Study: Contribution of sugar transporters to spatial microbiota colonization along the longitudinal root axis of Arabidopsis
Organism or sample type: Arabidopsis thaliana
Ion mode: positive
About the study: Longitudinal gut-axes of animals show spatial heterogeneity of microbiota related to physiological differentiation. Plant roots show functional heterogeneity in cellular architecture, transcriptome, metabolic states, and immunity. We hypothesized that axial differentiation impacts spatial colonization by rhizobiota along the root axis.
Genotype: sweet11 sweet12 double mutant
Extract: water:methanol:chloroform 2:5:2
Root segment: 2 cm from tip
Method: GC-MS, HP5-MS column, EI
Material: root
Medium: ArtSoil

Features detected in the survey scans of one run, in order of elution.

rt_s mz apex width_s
616 228.0 3.0e3 2
617 175.1 2.5e3 2
617 100.0 2.3e3 2
617 174.0 1.1e4 2
617 248.1 1.1e4 2
617 86.0 2.3e3 2
618 290.1 3.6e3 2
619 257.0 2.3e3 2
620 129.1 2.1e3 2
620 185.1 2.4e3 1
622 142.0 2.8e3 2
623 129.1 3.4e3 2
624 70.0 2.0e3 2
624 201.0 2.0e3 2
624 205.1 1.9e3 2
626 257.1 5.2e3 2
627 142.0 4.0e3 2
628 258.0 2.2e3 2
629 228.0 3.5e3 2
631 129.0 2.3e3 3
631 229.1 5.6e3 2
631 117.0 5.2e3 2
631 132.0 2.8e3 2
632 218.1 3.7e3 2
633 142.0 3.6e3 2
634 71.1 2.0e3 4
634 283.1 6.5e3 2
634 337.1 3.6e3 2
634 352.1 2.7e3 2
634 70.0 2.4e3 2
634 82.0 2.0e3 2
634 171.0 2.0e3 2
635 224.0 1.0e4 1
635 157.0 4.6e3 2
635 129.1 5.5e3 2
636 252.0 3.1e3 1
636 128.1 3.8e3 2
636 98.0 2.3e3 2
636 115.0 2.2e3 5
636 209.0 2.1e3 2
